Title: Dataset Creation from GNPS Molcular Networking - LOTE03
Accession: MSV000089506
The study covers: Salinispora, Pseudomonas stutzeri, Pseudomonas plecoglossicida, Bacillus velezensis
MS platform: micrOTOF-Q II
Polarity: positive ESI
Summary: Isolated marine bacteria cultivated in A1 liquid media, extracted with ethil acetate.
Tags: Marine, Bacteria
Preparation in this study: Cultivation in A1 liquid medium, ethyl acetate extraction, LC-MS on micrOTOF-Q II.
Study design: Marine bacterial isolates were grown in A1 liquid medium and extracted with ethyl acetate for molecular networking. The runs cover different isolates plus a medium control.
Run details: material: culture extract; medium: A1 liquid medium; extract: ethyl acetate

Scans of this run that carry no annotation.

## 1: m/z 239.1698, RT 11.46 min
154.0716 <1000> 155.0742 <895> 115.0518 <739> 117.0477 <589> 121.0671 <450> 104.0420 <400> 122.0638 <389> 140.0535 <378> 129.0560 <328> 197.1319 <311> 169.0696 <289> 128.1034 <283> 181.0731 <267> 108.0665 <228> 124.0329 <222> 178.0363 <222> 116.0580 <217> 120.0489 <217> 107.0579 <211> 118.0653 <206> 131.0630 <206> 93.0394 <200>

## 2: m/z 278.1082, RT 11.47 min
132.0428 <1000> 105.0294 <648> 103.0549 <497> 261.1251 <396> 104.0431 <354> 120.0799 <242> 263.0811 <214> 133.0424 <195> 113.0400 <170> 92.0410 <151> 257.0865 <148> 91.0469 <143> 260.9554 <132> 258.1031 <126> 134.9886 <124> 269.0739 <124> 148.0841 <121> 276.1206 <121> 111.0451 <118> 107.0742 <113> 147.0803 <113> 124.0756 <110>

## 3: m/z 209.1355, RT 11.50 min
115.0498 <1000> 97.0271 <729> 98.0696 <703> 107.0415 <613> 105.0316 <595> 135.0810 <532> 109.0334 <459> 124.1192 <450> 140.0386 <441> 96.0707 <432> 112.0391 <432> 122.0550 <406> 106.0514 <387> 81.0627 <378> 102.0443 <378> 132.0300 <378> 110.0544 <369> 118.0597 <351> 149.0748 <351> 117.0477 <342> 120.0450 <342> 124.0667 <333>

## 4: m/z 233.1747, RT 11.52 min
103.0467 <1000> 116.0484 <760> 105.0659 <659> 117.0497 <628> 115.0473 <604> 99.0900 <566> 98.0932 <473> 129.0595 <457> 218.0513 <434> 108.0511 <411> 96.0311 <341> 94.0540 <333> 161.0666 <333> 104.0503 <326> 126.0198 <326> 130.0563 <326> 107.0942 <318> 118.0689 <318> 128.0396 <295> 193.0846 <295> 152.0576 <279> 120.0872 <264>

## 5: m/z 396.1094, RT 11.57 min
120.0521 <1000> 261.1581 <939> 318.0057 <562> 378.0906 <562> 366.2146 <435> 380.1125 <327> 345.9879 <308> 394.1819 <308> 277.1131 <298> 379.1095 <295> 376.1509 <276> 346.9715 <254> 394.0380 <248> 333.1133 <238> 321.1972 <225> 359.1273 <225> 285.1542 <219> 327.9731 <216> 377.1411 <206> 394.3103 <206> 259.0374 <200> 335.0757 <200>

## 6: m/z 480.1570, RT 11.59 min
480.1547 <1000> 343.1081 <251> 451.2592 <152> 433.2503 <77> 297.1037 <77> 325.0942 <75> 344.1076 <67> 98.0930 <63> 289.0964 <63> 478.3017 <48> 287.1120 <41> 285.1002 <31> 452.2620 <29> 271.0924 <29> 434.1488 <29> 435.2657 <26> 462.1482 <25> 120.0419 <24> 269.1047 <21> 375.2093 <21> 313.1010 <20> 379.2012 <20>

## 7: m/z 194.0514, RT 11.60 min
103.0450 <1000> 107.0706 <521> 105.0473 <451> 181.0136 <387> 130.0630 <373> 135.0838 <359> 136.0616 <345> 106.0591 <324> 99.0233 <310> 98.0548 <296> 118.0677 <296> 120.0469 <260> 177.1642 <260> 173.0339 <246> 102.0529 <232> 127.8661 <141> 115.0963 <85> 106.0045 <63> 94.1274 <49>

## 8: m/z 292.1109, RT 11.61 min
292.1072 <1000> 274.0955 <236> 120.0402 <106> 264.1111 <73> 275.0979 <69> 104.0459 <61> 276.1076 <27> 160.0672 <27> 290.1155 <26> 132.0539 <25> 116.0455 <24> 118.0551 <22> 91.0449 <21> 105.0498 <21> 273.1237 <20> 128.0459 <18> 115.0515 <16> 130.0531 <15> 106.0515 <14> 131.0621 <13> 117.0606 <13> 129.0465 <12>

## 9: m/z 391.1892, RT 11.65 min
391.1862 <1000> 373.1765 <242> 257.1282 <135> 374.1696 <59> 389.1318 <29> 355.1612 <24> 258.1313 <23> 130.0652 <14> 345.9733 <11> 149.0236 <11> 371.1285 <10>

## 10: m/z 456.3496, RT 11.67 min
456.3481 <1000> 454.3268 <202> 396.3234 <120> 98.0916 <93> 454.1697 <53> 395.3069 <33> 397.3266 <29> 423.1612 <25> 321.0760 <24> 441.3116 <24> 440.1011 <22> 437.1452 <21> 380.2920 <18> 300.1042 <17> 423.2892 <17> 440.3080 <15> 99.1025 <14> 105.0598 <14> 287.1042 <14> 295.1371 <14> 334.0840 <14> 307.1116 <13>

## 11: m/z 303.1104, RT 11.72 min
303.1144 <1000> 275.1180 <244> 257.1063 <210> 276.1151 <75> 91.0514 <67> 301.1498 <65> 285.1095 <65> 117.0507 <57> 256.1027 <57> 258.1144 <57> 286.0823 <51> 284.1614 <50> 104.0367 <46> 130.0575 <46> 120.0372 <42> 112.0232 <38> 283.1155 <37> 287.0768 <37> 103.0457 <36> 96.0766 <33> 114.0858 <33> 268.0091 <32>

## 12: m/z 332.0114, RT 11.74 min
286.0033 <1000> 287.0049 <177> 287.9999 <135> 332.0079 <103> 130.0641 <41>

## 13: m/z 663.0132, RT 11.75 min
332.0088 <1000> 286.0026 <431> 333.0117 <210> 334.0051 <170> 130.0625 <114> 334.1536 <75> 287.0052 <73> 287.9986 <68>

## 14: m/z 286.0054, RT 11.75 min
284.1240 <1000> 270.1132 <320> 268.1243 <293> 258.0026 <268> 103.0415 <248> 283.1070 <233> 270.9765 <226> 121.0718 <211> 122.0831 <194> 269.1425 <186> 107.0469 <176> 269.9836 <136> 132.0452 <134> 252.0767 <127> 92.0410 <122> 142.0763 <117> 267.1608 <117> 130.0403 <109> 117.0437 <104> 115.0726 <99> 134.0617 <99> 108.0716 <94>

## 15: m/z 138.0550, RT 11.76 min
120.0414 <1000> 92.0454 <398> 91.0504 <215> 121.0429 <152> 93.0634 <72>

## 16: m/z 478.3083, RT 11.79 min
478.3060 <1000> 435.2643 <702> 98.0915 <335> 436.2677 <186> 99.0945 <31> 437.2658 <30>

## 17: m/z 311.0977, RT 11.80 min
283.1012 <1000> 311.0967 <375> 284.1019 <250> 123.0786 <222> 278.1159 <181> 291.0741 <94> 122.0696 <65> 285.1017 <55> 292.0745 <50> 268.0890 <46> 293.0966 <45> 279.1198 <45> 277.1113 <44>

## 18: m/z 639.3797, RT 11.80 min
639.3735 <1000> 311.0945 <667> 283.0993 <110> 431.2328 <96> 449.2409 <76> 312.1034 <64> 309.0931 <51> 123.0776 <49> 373.1860 <49> 608.3412 <47> 432.2391 <41> 278.1110 <34> 590.3232 <30> 305.1235 <29>

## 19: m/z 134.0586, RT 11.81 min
118.0579 <1000> 91.0481 <278> 107.0610 <257> 117.0136 <73> 118.8446 <63> 85.8654 <58> 106.0566 <58>

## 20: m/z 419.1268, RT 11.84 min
283.0836 <1000> 282.0766 <631> 419.1237 <578> 130.0628 <149> 284.0857 <138> 143.0716 <65> 417.3539 <57> 264.0664 <56> 154.0667 <43>

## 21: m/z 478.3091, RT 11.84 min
478.3061 <1000> 435.2647 <685> 98.0916 <482> 436.2672 <184> 99.0956 <35>

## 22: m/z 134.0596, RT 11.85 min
91.0469 <1000> 118.0589 <539> 117.0639 <353> 94.0543 <172> 106.0630 <162> 62.0094 <69> 90.9922 <49>

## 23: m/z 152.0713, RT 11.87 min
134.0595 <1000> 106.0629 <928> 116.0438 <528> 107.0655 <248> 91.0359 <215> 135.0579 <162> 92.0478 <126> 105.0275 <52>

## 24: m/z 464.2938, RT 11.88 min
464.2909 <1000> 361.1890 <60> 433.2443 <60> 435.2652 <60> 98.0910 <43> 375.2074 <31> 462.2713 <19> 434.2493 <17> 362.1909 <14> 134.0948 <10> 376.2073 <8> 392.2232 <8> 314.0004 <7> 359.1767 <7> 436.2599 <7> 331.1687 <7> 120.0771 <7> 373.1918 <6> 106.0640 <6> 148.1086 <6> 333.1841 <5> 431.2255 <5>

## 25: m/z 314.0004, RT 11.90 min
286.0008 <1000> 284.1083 <524> 280.1123 <250> 285.0982 <194> 256.0877 <163> 271.9638 <157> 288.0085 <157> 100.1077 <154> 132.0414 <154> 274.1740 <150> 122.0572 <146> 270.9698 <146> 102.0350 <141> 103.0529 <130> 294.1018 <128> 124.0750 <126> 267.2062 <122> 270.0965 <120> 312.1409 <120> 295.1392 <111> 312.3141 <111> 149.1141 <102>

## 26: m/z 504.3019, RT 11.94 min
504.2986 <1000> 473.2541 <598> 98.0913 <520> 475.2579 <185> 474.2604 <138> 365.2178 <85> 99.0955 <58> 502.2687 <56> 437.2862 <47> 476.2530 <39> 366.2258 <35> 120.0437 <31> 347.2138 <27>

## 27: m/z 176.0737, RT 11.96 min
104.0452 <1000> 115.0496 <646> 107.0569 <545> 105.0663 <364> 117.0542 <354> 148.0191 <318> 92.9707 <291> 108.0787 <273> 132.0399 <264> 74.8890 <236>

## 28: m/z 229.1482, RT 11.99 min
107.0475 <1000> 122.0810 <647> 121.0727 <399> 123.0872 <236> 108.0630 <82> 94.0585 <45> 95.0585 <42>

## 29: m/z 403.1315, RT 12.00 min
267.0888 <1000> 403.1304 <865> 266.0807 <499> 268.0909 <180> 317.0913 <165> 273.1003 <155> 385.1289 <115> 154.0658 <106> 343.0972 <98> 274.0815 <96> 386.1320 <93> 299.0856 <91> 250.0934 <82> 318.0949 <76> 120.0455 <75> 272.0835 <74> 265.0919 <70> 130.0615 <69> 291.1039 <68> 360.1063 <53> 271.0882 <49> 401.3227 <46>

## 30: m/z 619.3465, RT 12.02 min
619.3389 <1000> 393.2166 <607> 442.2706 <502> 411.2289 <365> 394.2159 <231> 98.0883 <152> 443.2712 <149> 379.1998 <143> 309.0886 <113> 412.2360 <101> 617.2026 <95> 268.0742 <79> 397.2185 <78> 331.0973 <72> 295.1431 <70> 482.1405 <70> 120.0767 <62> 303.0766 <60> 325.1159 <52> 130.0583 <50> 327.1223 <49> 413.1394 <49>

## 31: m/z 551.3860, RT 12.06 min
551.3826 <1000> 296.1357 <145> 415.1386 <134> 295.1364 <82> 549.2090 <78> 533.3590 <55> 98.0912 <45> 414.3396 <45> 534.2011 <38> 278.1010 <35> 398.3294 <33> 150.1313 <33> 396.3364 <32> 531.1826 <32> 533.1765 <32> 334.2128 <31> 532.1678 <28> 382.0848 <27> 415.3385 <27> 120.0721 <27> 319.1191 <27> 282.0982 <25>

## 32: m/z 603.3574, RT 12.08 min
603.3551 <1000> 98.0915 <488> 395.2322 <424> 426.2731 <363> 572.3099 <156> 396.2318 <127> 427.2786 <93> 573.3131 <58> 377.2213 <50> 99.0954 <27> 397.2390 <20>

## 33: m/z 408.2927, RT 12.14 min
408.2885 <1000> 406.2706 <69> 279.1078 <53> 136.0736 <34> 392.2605 <25> 280.1070 <24> 372.0994 <16> 278.1136 <16> 107.0782 <16> 118.0613 <15> 105.0583 <14> 129.0487 <13> 371.2967 <13> 391.0330 <13> 342.0485 <13> 353.2411 <13> 120.0415 <11> 343.0338 <10> 393.0854 <10> 130.0635 <10> 117.0491 <10> 282.1248 <10>

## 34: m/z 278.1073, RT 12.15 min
96.0343 <1000> 260.0817 <570> 121.0382 <525> 104.0519 <458> 261.0933 <402> 257.9914 <374> 105.0613 <324> 97.0459 <296> 106.0570 <274> 109.0775 <262> 107.0312 <235> 146.0267 <229> 136.0894 <224> 262.0894 <224> 130.0535 <218> 131.0272 <218> 101.0138 <207> 149.0204 <207> 276.0796 <207> 103.0111 <201> 103.0472 <201> 150.0536 <173>

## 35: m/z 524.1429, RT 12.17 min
389.1743 <1000> 506.1479 <860> 475.1810 <702> 430.1651 <519> 507.1554 <394> 522.1740 <347> 458.1577 <252> 508.1765 <218> 522.3157 <196> 476.1858 <195> 387.1179 <191> 457.1679 <184> 431.1543 <181> 390.1683 <177> 273.1201 <161> 448.2015 <151> 360.1472 <149> 341.1120 <143> 330.1644 <142> 459.1611 <136> 395.1531 <130> 402.1400 <130>

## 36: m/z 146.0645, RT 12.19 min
99.0481 <1000> 103.0468 <959> 144.0357 <694> 112.9880 <612> 102.1076 <286> 118.0525 <163>

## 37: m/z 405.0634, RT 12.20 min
405.0580 <1000> 278.1036 <595> 341.0395 <525> 387.0492 <271> 295.0508 <234> 266.0471 <182> 294.0440 <171> 279.1053 <140> 342.0357 <98> 265.0414 <88> 129.0531 <73> 403.1480 <64> 293.0345 <63> 267.0569 <57> 260.0910 <56> 268.0507 <51> 369.0280 <47> 322.0470 <47> 343.0391 <45> 296.0472 <43> 155.0577 <41> 297.0482 <40>

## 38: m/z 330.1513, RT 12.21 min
330.1494 <1000> 286.0000 <317> 314.0080 <58> 314.1143 <37> 135.0564 <35> 109.0370 <34> 118.0513 <28> 285.0103 <27> 106.9929 <24> 328.1577 <24> 116.0505 <22> 268.0474 <22> 311.1419 <21> 312.1223 <21> 125.0560 <20> 270.9901 <20> 285.7678 <20> 134.0415 <19> 301.1560 <18> 266.0758 <18> 130.0705 <17> 262.8336 <17>

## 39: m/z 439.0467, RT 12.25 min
286.0033 <1000> 332.0086 <608> 108.0460 <265> 333.0077 <195> 437.1740 <180> 274.1423 <144> 287.9883 <143> 287.0160 <123> 421.1784 <116> 423.1441 <111> 256.1211 <88> 333.9988 <86> 285.1161 <67> 257.1096 <64> 305.1144 <63> 276.1333 <60> 420.1195 <60> 378.1458 <59> 120.0441 <58> 293.0822 <58> 401.1256 <58> 419.1174 <58>

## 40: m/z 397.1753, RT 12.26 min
379.1597 <1000> 395.3147 <411> 397.1729 <339> 380.1562 <329> 300.1272 <287> 361.1570 <262> 380.2903 <261> 130.0642 <252> 262.1051 <251> 395.1709 <247> 280.1178 <225> 299.1121 <179> 98.0930 <153> 259.0999 <126> 247.0848 <120> 105.0701 <106> 91.0479 <102> 337.1363 <102> 290.0887 <101> 273.1102 <100> 281.1068 <100> 309.0919 <99>

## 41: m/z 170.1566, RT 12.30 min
99.0153 <1000> 97.9977 <463> 126.0455 <237> 113.0161 <211> 100.0125 <184> 121.0677 <184> 156.0900 <158> 112.0323 <153> 115.0443 <147> 103.0390 <132> 107.8808 <68> 97.9363 <47>

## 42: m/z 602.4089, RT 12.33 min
602.4033 <1000> 398.3390 <104> 98.0900 <60> 399.3475 <32> 380.3232 <17> 574.3268 <9> 366.3107 <7> 600.3187 <7> 400.3456 <7>

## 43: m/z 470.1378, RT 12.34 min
452.1234 <1000> 453.1252 <253> 470.1347 <227> 426.1426 <92> 454.1327 <42>

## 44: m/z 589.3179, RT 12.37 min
391.1740 <1000> 374.1433 <495> 392.1736 <312> 385.2212 <259> 587.2112 <159> 571.1899 <111> 386.2121 <99> 393.1786 <99> 452.1857 <93> 132.0701 <71> 587.3620 <67> 322.0968 <65> 388.1019 <65> 99.0834 <63> 319.1232 <61> 323.1218 <61> 427.2136 <59> 130.0535 <58> 447.1521 <57> 353.1003 <56> 375.1605 <55> 569.2160 <55>

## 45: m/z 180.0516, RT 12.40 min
109.0064 <1000> 91.0483 <508> 136.0221 <473> 107.0525 <388> 117.0558 <384> 104.0439 <310> 118.0633 <275> 105.0843 <244> 120.0684 <240> 97.9891 <221> 130.0145 <198> 94.0518 <186> 135.0197 <178> 92.0495 <171> 97.0063 <167> 121.0175 <163> 119.0460 <155> 137.0015 <155> 93.0647 <143> 111.0193 <143> 122.0027 <143> 152.0471 <143>

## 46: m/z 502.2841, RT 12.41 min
502.2851 <1000> 471.2401 <611> 98.0912 <529> 473.2401 <162> 413.2007 <151> 472.2429 <140> 395.1885 <91> 444.2432 <87> 415.2002 <85> 338.1047 <75> 414.2083 <38> 500.2367 <29> 99.0970 <27> 485.1479 <27> 366.1039 <26> 499.3038 <26>

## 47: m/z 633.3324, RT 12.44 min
633.3289 <1000> 379.2026 <212> 397.2121 <204> 398.2126 <62> 447.2257 <60> 380.2021 <59> 584.2802 <58> 602.2851 <57> 377.1883 <30> 98.0914 <29> 361.1913 <29> 585.2821 <23> 603.2844 <20> 363.1689 <20> 465.2343 <19> 448.2275 <16> 349.1612 <16> 381.1927 <15> 419.2407 <14> 378.1961 <13> 364.1787 <12> 120.0357 <9>

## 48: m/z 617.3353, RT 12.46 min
617.3333 <1000> 586.2878 <447> 98.0905 <345> 449.2458 <282> 587.2930 <180> 453.1277 <100> 450.2510 <69> 381.2170 <65> 615.2239 <53> 588.2986 <46> 363.2031 <40> 120.0409 <40> 340.1043 <34> 99.0921 <34> 329.1619 <34> 204.1737 <32> 256.0675 <31> 424.1244 <31> 600.2662 <30> 414.1200 <29> 337.1213 <29> 326.0943 <26>

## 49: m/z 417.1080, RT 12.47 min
417.1104 <1000> 271.0855 <164> 315.1126 <154> 415.3297 <118> 299.0849 <88> 289.0941 <78> 300.0834 <77> 316.1028 <70> 356.0789 <68> 276.0864 <62> 400.1205 <57> 287.0803 <49> 415.2144 <43> 328.0900 <42> 399.1019 <40> 258.0855 <39> 329.0818 <39> 371.1061 <37> 277.0909 <35> 414.3287 <33> 330.1075 <31> 282.0825 <31>

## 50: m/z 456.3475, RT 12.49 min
456.3456 <1000> 396.3213 <104> 98.0928 <57> 397.3417 <26> 454.1471 <16> 307.1781 <14> 321.0975 <13> 319.1118 <10> 312.0986 <10> 437.1008 <10> 454.2765 <10> 105.0560 <9> 437.1953 <9> 327.1031 <9> 320.1126 <9> 132.0464 <9> 301.0919 <8> 258.0900 <8> 398.3255 <8> 293.0798 <8> 286.1402 <7> 260.0389 <7>

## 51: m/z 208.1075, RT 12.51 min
132.0424 <1000> 105.0327 <479> 104.0444 <196> 130.0645 <142> 150.0496 <92> 103.0499 <51> 106.0476 <50> 91.0500 <45>

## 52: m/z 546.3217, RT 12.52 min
544.3972 <1000> 546.3266 <357> 352.1581 <49> 98.0886 <43>

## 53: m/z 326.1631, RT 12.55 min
101.0555 <1000> 308.1491 <778> 115.0717 <655> 132.0437 <634> 113.0568 <516> 290.1377 <459> 97.0605 <350> 116.0482 <188> 117.0548 <186> 309.1515 <179> 104.0448 <145> 150.0556 <136> 105.0329 <117> 125.0556 <108> 118.0599 <104> 111.0763 <93> 326.1617 <87> 144.0480 <81> 99.0383 <76> 258.1115 <75> 133.0492 <72> 176.0701 <68>

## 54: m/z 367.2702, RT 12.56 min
365.1992 <1000> 309.0839 <816> 306.1400 <748> 263.0799 <698> 315.0732 <659> 348.1083 <620> 261.1145 <603> 349.1198 <519> 350.2573 <458> 275.0693 <413> 297.1040 <413> 350.1051 <408> 274.0836 <402> 288.0856 <396> 323.1332 <391> 270.0888 <380> 305.0990 <380> 281.0818 <374> 294.0975 <369> 283.1695 <318> 259.0886 <313> 291.0963 <302>

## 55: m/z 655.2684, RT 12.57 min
518.1817 <1000> 488.1707 <720> 519.1850 <355> 655.2600 <318> 323.0970 <306> 490.1941 <258> 489.1712 <235> 394.1256 <214> 460.1700 <207> 321.0734 <150> 348.1404 <148> 291.0699 <119> 324.1109 <118> 491.2062 <109> 653.2033 <108> 325.1122 <103> 282.0837 <96> 520.1807 <94> 331.1565 <90> 286.1159 <76> 287.1150 <69> 285.1284 <68>

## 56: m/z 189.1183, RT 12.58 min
101.0559 <1000> 102.0537 <375> 97.0637 <267> 98.0036 <222> 110.0591 <205> 117.0511 <205> 170.0556 <193> 105.0428 <176> 109.9310 <131>

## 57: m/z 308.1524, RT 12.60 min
290.1353 <1000> 308.1479 <989> 291.1144 <915> 101.0529 <354> 258.1180 <266> 292.1154 <177> 271.0953 <98> 274.0804 <93> 280.0943 <93> 115.0445 <91> 130.0549 <91> 259.0990 <87> 306.1541 <77> 108.0805 <73> 272.0906 <69> 281.1006 <69> 118.0589 <60> 289.0921 <57> 111.0401 <53> 294.1409 <53> 273.1244 <51> 260.1696 <48>

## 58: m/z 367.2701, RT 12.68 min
349.1343 <1000> 117.0885 <865> 365.1750 <723> 309.0956 <710> 319.9693 <610> 107.0414 <574> 322.1703 <546> 350.1570 <539> 284.1288 <532> 275.1056 <475> 305.0997 <468> 120.0308 <454> 306.1136 <440> 331.1020 <440> 348.1479 <440> 276.0920 <411> 304.1323 <404> 321.1031 <404> 281.0670 <397> 289.1576 <397> 333.0901 <383> 138.0594 <369>

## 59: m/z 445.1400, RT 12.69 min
308.0908 <1000> 309.0947 <243> 293.0674 <155> 316.0793 <67> 264.0590 <61> 443.1921 <51> 310.1461 <51> 292.0572 <50> 294.0667 <48> 278.0822 <44>

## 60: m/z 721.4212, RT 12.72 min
721.4181 <1000> 326.1572 <65> 279.0748 <44> 396.1345 <41> 395.1520 <37> 395.2888 <37> 399.1150 <37> 420.2780 <36> 397.2000 <32> 446.1507 <31> 419.1128 <29> 394.3257 <29> 308.1450 <29> 139.0935 <26> 364.1209 <25> 297.0829 <25> 420.0964 <24> 310.0913 <23> 348.1549 <23> 394.2102 <21> 445.1153 <21> 719.2487 <21>
